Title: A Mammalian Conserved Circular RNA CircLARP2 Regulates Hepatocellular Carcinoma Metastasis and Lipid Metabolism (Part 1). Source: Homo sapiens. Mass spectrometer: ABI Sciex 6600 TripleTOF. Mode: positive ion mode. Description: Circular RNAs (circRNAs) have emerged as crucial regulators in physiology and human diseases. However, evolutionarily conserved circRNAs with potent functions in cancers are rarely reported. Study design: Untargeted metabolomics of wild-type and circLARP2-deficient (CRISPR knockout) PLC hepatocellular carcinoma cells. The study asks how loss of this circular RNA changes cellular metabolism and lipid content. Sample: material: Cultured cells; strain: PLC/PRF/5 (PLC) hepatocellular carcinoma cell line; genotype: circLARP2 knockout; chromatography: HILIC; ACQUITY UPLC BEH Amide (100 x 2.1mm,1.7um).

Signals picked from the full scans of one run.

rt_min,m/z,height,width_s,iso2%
17.34,611.5381,2.5e6,5,-
17.34,1461.0574,2.2e6,4,-
17.34,804.7407,2.2e6,6,-
17.35,629.5488,1.2e7,9,-
17.35,984.8929,5.4e6,7,-
17.35,597.4862,3.8e6,4,-
17.36,895.7125,1.1e7,12,-
17.36,921.7305,7.7e6,5,-
17.36,573.4865,7.2e6,12,-
17.36,964.8309,6.6e6,9,41
17.36,856.7736,4.3e6,11,-
17.36,970.8773,4.2e6,5,-
17.36,1105.9595,3.2e6,3,-
17.36,958.8238,2.6e6,3,-
17.36,805.7445,2.1e6,3,-
17.36,269.2104,1.9e6,11,-
17.36,788.6118,1.7e6,3,-
17.36,630.6165,1.7e6,4,-
17.37,938.8159,1.1e7,9,-
17.37,884.7769,6.2e6,7,-
17.37,830.7582,4.6e6,6,-
17.37,895.7940,3.5e6,3,-
17.37,520.5077,2.6e6,12,-
17.37,632.5687,2.3e6,7,-
17.37,1475.0647,2.2e6,5,-
17.37,1431.0097,2.1e6,5,-
17.37,1102.9272,2.0e6,4,-
17.39,627.5332,2.1e7,9,-
17.39,955.8477,1.7e7,11,14
17.39,931.7712,1.5e7,10,-
17.39,981.7877,2.8e6,5,-
17.39,1075.9105,2.7e6,4,-
17.39,251.1999,2.1e6,11,-
17.39,279.2310,1.7e6,5,-
17.40,747.6041,9.2e6,5,-
17.40,956.7736,3.5e6,4,-
17.40,655.5628,3.0e6,4,-
17.40,984.8344,2.9e6,4,-
17.40,991.8520,2.3e6,5,-
17.41,721.5879,8.3e6,3,-
17.41,716.6324,8.3e6,4,-
17.41,815.7076,7.9e6,8,-
17.41,946.8754,6.7e6,9,-
17.41,834.7878,6.6e6,9,-
17.41,811.7134,5.2e6,9,-
17.41,857.6979,5.1e6,7,-
17.41,920.8568,4.4e6,13,-
17.41,960.8335,4.2e6,7,-
17.41,909.7281,3.8e6,7,-
17.41,786.5990,2.8e6,11,-
17.42,617.5489,2.2e7,6,-
17.42,911.7438,1.5e7,5,-
17.42,507.4761,1.3e7,5,-
17.42,883.7150,9.0e6,6,-
17.42,481.4606,7.5e6,5,-
17.42,785.6980,6.6e6,4,-
17.42,754.7269,5.3e6,3,-
17.42,885.7265,4.9e6,7,-
17.42,937.7596,4.4e6,5,-
17.42,789.7317,4.1e6,6,-
17.42,509.4558,3.9e6,7,-
17.42,820.7387,2.4e6,7,-
17.42,240.2679,1.7e6,5,-
17.43,806.7577,2.1e7,8,-
17.43,509.4920,2.0e7,7,-
17.43,780.7421,1.6e7,5,20
17.43,910.7982,5.3e6,5,-
17.43,846.7578,4.9e6,7,-
17.43,871.7726,3.5e6,6,-
17.43,1578.4235,3.0e6,5,-
17.43,761.5860,2.5e6,13,-
17.43,763.7152,2.5e6,6,-
17.43,282.2783,1.8e6,11,-
17.44,1572.4248,7.4e6,4,-
17.44,845.7581,4.8e6,7,-
17.44,588.5418,3.2e6,6,-
17.44,962.8254,1.8e6,4,-
17.45,1220.1272,5.2e6,4,-
17.45,205.1947,3.5e6,5,-
17.45,1246.1417,3.3e6,5,-
17.45,368.3387,3.0e6,7,-
17.45,1194.1114,2.6e6,4,-
17.45,207.2102,2.2e6,5,-
17.46,991.9184,2.0e7,4,36
17.46,215.1790,1.3e7,6,-
17.46,1211.1380,1.1e7,4,51
17.46,1242.1094,1.1e7,5,38
17.46,614.5859,1.0e7,4,-
17.46,1268.1243,1.0e7,7,47
17.46,247.2415,8.6e6,6,-
17.46,217.1946,6.7e6,5,-
17.46,679.5651,6.2e6,7,-
17.46,533.4921,4.8e6,8,-
17.46,1216.0952,4.1e6,4,49
17.46,285.2569,4.0e6,4,-
17.46,621.4866,3.3e6,6,-
17.46,886.7323,3.3e6,7,-
17.46,1579.4194,2.6e6,4,-
17.46,271.2414,2.1e6,5,-
17.46,204.1824,2.1e6,4,-
